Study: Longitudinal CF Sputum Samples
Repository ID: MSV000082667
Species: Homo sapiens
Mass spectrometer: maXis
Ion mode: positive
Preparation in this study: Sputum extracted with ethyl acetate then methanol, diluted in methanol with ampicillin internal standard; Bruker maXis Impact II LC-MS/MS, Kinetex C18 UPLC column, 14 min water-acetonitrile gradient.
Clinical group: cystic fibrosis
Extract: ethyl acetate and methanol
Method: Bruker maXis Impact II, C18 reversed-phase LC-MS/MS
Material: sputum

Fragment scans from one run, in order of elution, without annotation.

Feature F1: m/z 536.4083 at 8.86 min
104.1028 / 999
184.0715 / 542
536.4067 / 330
124.9991 / 250
123.0363 / 109
166.0603 / 79
185.0712 / 72
295.1463 / 66
251.1274 / 65
255.1168 / 59
534.3862 / 58
295.1180 / 56
311.1491 / 53
87.0946 / 52
293.1723 / 52
209.0758 / 50
85.0605 / 48
233.1125 / 48
195.0962 / 47

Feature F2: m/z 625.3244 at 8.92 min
622.0280 / 999
623.0310 / 136
540.0091 / 136
477.9831 / 108
209.0779 / 86
279.1201 / 83
193.0820 / 74
123.0380 / 73
290.9249 / 58
623.3129 / 55
367.1785 / 55
181.0859 / 49
195.0950 / 49
184.0744 / 47
265.1018 / 45
413.9661 / 42
415.9719 / 42

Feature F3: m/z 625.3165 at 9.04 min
622.0275 / 999
623.0340 / 362
558.0135 / 158
540.0052 / 129
123.0386 / 118
193.0849 / 91
337.1638 / 80
309.1251 / 76
137.0541 / 76
253.1484 / 63
413.9777 / 63
209.0738 / 61
289.9482 / 55
477.9865 / 55
208.0703 / 52
151.0762 / 51
123.1178 / 50
267.1148 / 50
293.1381 / 50

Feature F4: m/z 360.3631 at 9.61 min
268.2996 / 999
91.0500 / 939
360.3637 / 798
269.3036 / 205
92.0538 / 49
123.1147 / 48
65.0321 / 44
99.0774 / 40

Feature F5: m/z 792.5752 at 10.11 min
184.0715 / 999
605.5502 / 381
606.5535 / 122
185.0752 / 73
341.3041 / 46
186.0781 / 40
265.2486 / 39
603.5350 / 32

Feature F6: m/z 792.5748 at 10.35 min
184.0719 / 999
605.5515 / 257
606.5538 / 115
185.0746 / 100
86.0923 / 39
341.3043 / 38
186.0769 / 36
607.5591 / 30

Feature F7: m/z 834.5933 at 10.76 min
236.2377 / 999
264.2693 / 761
492.4776 / 510
184.0723 / 486
265.2714 / 165
493.4835 / 159
237.2410 / 141
254.2473 / 133
282.2810 / 127
474.4676 / 101
255.2507 / 61
224.2362 / 59
123.0382 / 58
462.4625 / 49
476.4838 / 45
816.5819 / 44
252.2695 / 42
195.0982 / 42
223.0941 / 41
197.0758 / 33
475.4709 / 32
255.1144 / 30

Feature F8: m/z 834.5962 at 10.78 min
236.2365 / 999
184.0720 / 857
264.2689 / 836
492.4791 / 460
265.2715 / 224
237.2398 / 219
282.2795 / 163
493.4808 / 154
123.0377 / 150
474.4674 / 150
254.2520 / 146
224.2366 / 115
197.0754 / 70
185.0751 / 56
255.1191 / 56
283.2812 / 55
252.2700 / 53
462.4672 / 49
494.4866 / 47
255.2540 / 47
195.0984 / 45
239.1266 / 45
267.1199 / 44
109.0972 / 43
137.0558 / 39
443.2248 / 39
475.4714 / 37
293.1372 / 36

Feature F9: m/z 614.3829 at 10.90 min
264.2683 / 999
138.0522 / 742
265.2723 / 238
168.0635 / 144
282.2817 / 123
144.0623 / 115
252.2700 / 114
204.0849 / 94
255.1187 / 77
520.5169 / 61
126.0516 / 60
186.0740 / 60
181.0816 / 55
139.0554 / 49
253.2703 / 46
123.0386 / 43
502.5053 / 42
104.1025 / 38
504.5136 / 37
223.0955 / 36
97.0245 / 36
137.0530 / 35
197.0765 / 35
521.5098 / 35
325.1515 / 32
165.0511 / 31

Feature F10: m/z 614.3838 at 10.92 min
264.2685 / 999
138.0524 / 747
168.0637 / 209
282.2788 / 171
265.2719 / 145
252.2692 / 115
520.5110 / 105
144.0642 / 98
204.0863 / 84
126.0522 / 71
186.0741 / 67
123.0382 / 56
139.0570 / 46
96.0397 / 44
181.0822 / 39
502.4922 / 36
195.0984 / 36
521.5146 / 35
209.0767 / 33
311.1498 / 31

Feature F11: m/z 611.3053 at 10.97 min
264.2687 / 999
138.0525 / 528
181.0810 / 214
265.2742 / 191
123.0385 / 185
204.0859 / 177
186.0781 / 169
168.0640 / 160
282.2828 / 154
251.1235 / 135
193.0779 / 119
283.2818 / 117
179.0699 / 115
252.2729 / 115
126.0506 / 113
137.0545 / 108
307.1523 / 98
237.1075 / 88
179.1044 / 82
353.1604 / 77
253.2768 / 76
313.1648 / 75
367.1684 / 72
253.1058 / 71
195.0973 / 71
295.1505 / 71
309.1297 / 70
123.0759 / 66

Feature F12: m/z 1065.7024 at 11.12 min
264.2693 / 999
520.5082 / 890
204.0857 / 710
521.5133 / 315
186.0731 / 305
265.2699 / 304
282.2765 / 142
205.0882 / 109
502.4990 / 98
138.0494 / 91
168.0631 / 87
503.5001 / 82
366.1420 / 78
682.5667 / 78
252.2687 / 74
184.0728 / 63
123.0390 / 61
144.0624 / 56
256.2631 / 51
522.5156 / 49
782.5676 / 46
504.5083 / 45
490.4991 / 43
683.5565 / 42
605.5428 / 39
749.4978 / 35
495.2759 / 34
808.5867 / 34

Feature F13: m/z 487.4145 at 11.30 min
487.4145 / 999
485.3940 / 107
123.0388 / 74
431.3439 / 40
155.0708 / 32
178.0958 / 31
197.0747 / 31
165.0884 / 30
137.0509 / 29
353.2102 / 29
119.0807 / 27
485.3098 / 27

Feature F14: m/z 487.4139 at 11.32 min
487.4146 / 999
485.4002 / 109
223.0912 / 57
123.0382 / 57
209.0763 / 40
181.0829 / 33
239.0868 / 26
327.2875 / 25
209.1119 / 25
237.1191 / 25
179.1068 / 24

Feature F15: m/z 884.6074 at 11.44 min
884.6069 / 999
184.0717 / 75
722.5569 / 17
181.0826 / 16
123.0392 / 15
95.0842 / 11
193.0766 / 11
253.1031 / 10
137.0560 / 8
203.1793 / 8
281.1315 / 8
499.2703 / 7
195.1011 / 7
425.2092 / 7
209.0788 / 7
507.3014 / 7
349.2335 / 6
365.1058 / 6
405.2122 / 6
235.1002 / 6
255.1213 / 6
99.0399 / 6
225.0722 / 6
381.1898 / 6
147.1138 / 6
311.1403 / 6
207.0981 / 6

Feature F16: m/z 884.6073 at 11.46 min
884.6065 / 999
184.0720 / 73
722.5505 / 15
137.0564 / 14
123.0353 / 12
283.0219 / 10
195.0970 / 9
255.1181 / 8
177.0906 / 8
347.0961 / 8
209.0735 / 8
365.1077 / 8
237.1081 / 7
181.0874 / 7
197.0772 / 7
307.1512 / 7
193.0805 / 7
139.0724 / 6
295.1547 / 6
882.6595 / 6
185.0705 / 6
251.0882 / 6
723.5539 / 5
279.1216 / 5
267.1131 / 5
387.1956 / 5
399.1973 / 5

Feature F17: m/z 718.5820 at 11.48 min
184.0719 / 999
538.5208 / 263
300.2885 / 143
282.2803 / 120
539.5234 / 105
123.0363 / 70
556.5299 / 62
318.3015 / 59
264.2722 / 56
520.5110 / 47
265.2551 / 42
255.1215 / 39
185.0744 / 36
183.0585 / 33
165.0487 / 32
577.5130 / 32

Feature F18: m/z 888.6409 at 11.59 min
264.2685 / 999
262.2521 / 398
184.0748 / 306
546.5242 / 247
265.2730 / 213
123.0393 / 135
193.0834 / 130
547.5296 / 102
237.1107 / 98
290.2839 / 95
197.0726 / 93
627.5367 / 90
137.0551 / 87
255.1209 / 77
282.2781 / 77
211.0933 / 75
625.5151 / 73
309.1285 / 70
252.2686 / 65
209.0784 / 64
253.1033 / 61
179.0610 / 60
225.1088 / 60
353.1951 / 58
385.1833 / 55
195.0961 / 55
885.6263 / 55
884.6102 / 53

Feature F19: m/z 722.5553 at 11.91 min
184.0720 / 999
722.5571 / 618
123.0399 / 67
164.0073 / 49
361.2765 / 48
255.1194 / 40
279.2666 / 39
237.1120 / 38
185.0780 / 37
183.0640 / 35
97.0970 / 32

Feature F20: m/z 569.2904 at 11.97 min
282.2794 / 999
310.3123 / 933
283.2832 / 899
311.3147 / 836
123.0384 / 801
181.0818 / 382
137.0551 / 371
193.0822 / 330
209.0782 / 264
121.0600 / 264
267.1212 / 224
255.1209 / 209
197.0754 / 192
179.0661 / 188
195.0979 / 181
295.1099 / 176
279.1214 / 174
221.1133 / 174
163.0711 / 165
237.1092 / 162
281.1363 / 149
251.1255 / 148
281.2955 / 147
325.1623 / 142
293.1365 / 138
313.1624 / 131
183.0601 / 130
223.0907 / 130

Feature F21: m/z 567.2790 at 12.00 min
310.3118 / 999
282.2803 / 974
311.3153 / 258
299.3064 / 242
123.0402 / 208
195.0962 / 151
279.1195 / 151
281.2956 / 136
327.3390 / 131
193.0801 / 119
309.3235 / 114
181.0826 / 106
283.2849 / 100
197.0794 / 93
267.1194 / 87
295.1186 / 77
311.1512 / 69
137.0546 / 68
323.1502 / 68
307.1530 / 66
237.1125 / 65
309.1614 / 64
179.0681 / 62
313.1535 / 62
221.1123 / 60
263.1600 / 59
209.0755 / 58
281.1336 / 58

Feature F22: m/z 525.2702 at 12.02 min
123.0380 / 999
181.0827 / 548
209.0760 / 492
522.5983 / 485
281.1332 / 463
211.0917 / 457
279.1199 / 429
193.0803 / 417
265.1076 / 417
267.1187 / 417
237.1100 / 404
137.0549 / 366
325.1629 / 354
267.1569 / 344
279.1581 / 335
179.1053 / 323
523.2465 / 307
333.1709 / 301
253.1053 / 291
184.0733 / 288
235.1332 / 288
321.1711 / 279
255.1190 / 276
221.1172 / 269
197.0783 / 263
179.0654 / 260
139.0715 / 257
337.1593 / 254

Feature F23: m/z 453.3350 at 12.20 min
187.0355 / 999
123.0379 / 184
121.0595 / 123
181.0815 / 76
193.0846 / 71
237.1103 / 69
137.0568 / 68
209.0773 / 65
221.1140 / 64
188.0384 / 57
251.1284 / 52
223.0953 / 51
451.1938 / 51
205.0871 / 45
263.1609 / 40
265.1050 / 40
195.0683 / 36
451.2337 / 36
295.1545 / 36
139.0779 / 35
197.0788 / 35
451.3016 / 35
165.0874 / 33
249.1370 / 33
194.0852 / 33
325.1670 / 33
453.3365 / 33
237.1474 / 32

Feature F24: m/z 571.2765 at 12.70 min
123.0386 / 999
137.0553 / 997
181.0818 / 844
569.4908 / 526
255.1217 / 512
237.1118 / 493
209.0779 / 440
179.0638 / 420
197.0771 / 412
193.0824 / 406
253.1412 / 300
207.0984 / 283
121.0575 / 273
195.0931 / 269
313.1665 / 265
165.0500 / 255
267.1223 / 253
253.1040 / 241
329.1613 / 239
367.1796 / 230
221.1138 / 224
293.1368 / 220
281.1002 / 210
309.1317 / 208
569.2886 / 208
177.0876 / 196
250.1175 / 192
225.0707 / 187

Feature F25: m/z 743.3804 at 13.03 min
184.0723 / 999
123.0395 / 256
137.0553 / 139
255.1210 / 129
253.1044 / 119
427.2345 / 117
329.1573 / 113
181.0822 / 110
605.5488 / 110
183.0609 / 93
223.0924 / 89
741.6288 / 82
295.1545 / 75
455.2258 / 74
193.0822 / 72
197.0787 / 69
353.1644 / 67
385.1859 / 67
387.1994 / 67
209.0797 / 63
293.1399 / 60
381.1888 / 59
383.1919 / 59
369.1606 / 58
441.2075 / 57
399.1978 / 55
125.0201 / 53
307.1537 / 51

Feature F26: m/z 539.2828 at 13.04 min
264.2684 / 999
123.0382 / 359
282.2787 / 199
265.2693 / 195
279.1222 / 160
351.1764 / 136
295.1148 / 134
209.0766 / 126
193.0820 / 120
195.1020 / 117
121.0600 / 116
265.1424 / 112
223.0955 / 109
309.1651 / 105
181.0806 / 104
253.1405 / 104
252.2700 / 100
179.0663 / 99
177.0861 / 93
221.1143 / 92
277.1415 / 88
281.0997 / 88
281.1387 / 85
293.1331 / 83
280.1256 / 81
205.0875 / 80
237.1099 / 80
239.0896 / 79

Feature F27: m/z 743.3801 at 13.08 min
184.0706 / 999
123.0396 / 244
137.0542 / 178
181.0824 / 170
605.5533 / 144
255.1182 / 143
197.0778 / 142
387.1942 / 128
385.1881 / 122
195.0961 / 119
193.0827 / 117
399.2028 / 89
329.1574 / 86
369.1872 / 80
237.1103 / 75
323.1437 / 75
139.0684 / 73
367.1683 / 73
211.0875 / 71
365.1503 / 70
235.1319 / 69
267.1176 / 67
341.1553 / 66
381.1806 / 65
163.0703 / 64
183.0588 / 63
265.1049 / 63
409.2342 / 63

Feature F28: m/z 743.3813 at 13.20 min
184.0716 / 999
123.0386 / 280
209.0797 / 241
181.0811 / 235
385.1830 / 235
137.0531 / 207
381.1929 / 197
195.0966 / 175
255.1208 / 158
605.5450 / 146
329.1553 / 142
237.1089 / 137
193.0812 / 137
399.1987 / 134
183.0608 / 130
365.1846 / 109
121.0583 / 108
237.1534 / 105
179.1024 / 103
313.1604 / 94
387.2010 / 94
309.1285 / 92
741.6323 / 91
321.1646 / 90
415.1863 / 90
439.1963 / 89
341.1541 / 89
383.1740 / 88

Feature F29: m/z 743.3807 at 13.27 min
184.0715 / 999
123.0382 / 263
255.1214 / 234
137.0560 / 214
251.1272 / 174
237.1137 / 173
181.0818 / 155
605.5497 / 153
197.0769 / 109
253.1036 / 100
195.0967 / 99
121.0582 / 90
325.1599 / 90
741.5391 / 86
741.6027 / 80
183.0601 / 79
606.5574 / 79
223.0962 / 77
323.1507 / 77
367.1737 / 77
165.0520 / 74
387.1945 / 74
267.1190 / 73
311.1469 / 73
253.1387 / 72
385.1858 / 71
313.1628 / 70
221.1124 / 69

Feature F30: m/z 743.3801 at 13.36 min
184.0715 / 999
123.0389 / 334
237.1064 / 317
137.0548 / 248
255.1199 / 229
253.1032 / 205
181.0825 / 138
353.1595 / 134
193.0851 / 133
195.0987 / 127
385.1844 / 127
605.5575 / 117
381.1987 / 114
221.1156 / 108
197.0790 / 105
387.2047 / 103
439.2311 / 103
443.2321 / 101
183.0589 / 97
397.1900 / 97
425.2175 / 96
383.2058 / 93
177.0834 / 92
329.1594 / 87
251.1263 / 85
369.1924 / 84
363.1805 / 80
739.6500 / 80

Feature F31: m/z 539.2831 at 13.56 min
282.2798 / 999
283.2814 / 173
299.3059 / 115
123.0389 / 94
181.0814 / 89
281.2969 / 86
237.1084 / 76
163.0719 / 69
223.0958 / 61
137.0551 / 52
255.1188 / 50
300.3129 / 47
221.1158 / 45
251.1242 / 43
209.0781 / 39
267.1249 / 36
293.1349 / 35
265.1023 / 34
295.1529 / 32
193.0847 / 31

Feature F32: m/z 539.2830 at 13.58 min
282.2792 / 999
283.2822 / 185
123.0381 / 143
181.0847 / 138
299.3061 / 136
281.2959 / 134
237.1056 / 82
209.0785 / 62
193.0840 / 58
267.1176 / 51
295.1512 / 51
251.1245 / 50
137.0572 / 46
121.0589 / 42
295.1148 / 42
179.1038 / 41
138.0600 / 39
255.1205 / 37
293.1710 / 36
165.0519 / 35
235.0968 / 35
223.0930 / 35
253.1069 / 34
195.0984 / 33
279.1496 / 32
165.0877 / 32
221.1122 / 32
291.1540 / 31

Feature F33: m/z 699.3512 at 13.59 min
184.0715 / 999
123.0381 / 178
137.0546 / 146
181.0841 / 114
255.1209 / 76
197.0770 / 69
209.0775 / 67
385.1807 / 58
351.1806 / 56
205.0829 / 48
369.1887 / 46
337.1652 / 45
329.1584 / 45
193.0811 / 44
323.1490 / 41
237.1143 / 41
281.1332 / 40
325.1650 / 40
327.1499 / 39
339.2940 / 39
341.1575 / 39
353.1577 / 37
211.0907 / 36
223.0924 / 34
179.0634 / 33
267.1228 / 32
309.1338 / 32
125.0184 / 31

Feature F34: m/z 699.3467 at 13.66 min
184.0719 / 999
255.1181 / 153
123.0387 / 149
209.0748 / 117
137.0551 / 106
181.0846 / 97
195.0998 / 82
329.1574 / 78
341.1599 / 76
197.0759 / 75
223.0928 / 69
183.0621 / 62
383.2027 / 58
185.0775 / 57
193.0797 / 55
367.1761 / 54
397.1875 / 54
323.1466 / 54
339.2931 / 53
253.1079 / 50
267.1206 / 49
211.0962 / 48
251.1242 / 48
196.0679 / 48
207.0980 / 46
395.1867 / 46
237.1057 / 46
325.1679 / 44

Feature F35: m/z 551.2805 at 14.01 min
123.0388 / 999
293.1347 / 466
121.0593 / 463
237.1116 / 446
251.1237 / 446
181.0813 / 412
195.0977 / 407
307.1573 / 407
137.0543 / 371
193.0776 / 354
221.1139 / 342
205.0837 / 325
209.0761 / 325
255.1199 / 305
249.1094 / 301
191.0663 / 293
179.0638 / 288
309.1711 / 269
265.1395 / 255
265.1062 / 238
279.1199 / 238
549.3508 / 230
249.0747 / 226
179.1008 / 209
309.1363 / 199
295.1521 / 196
211.0550 / 194
277.1755 / 194
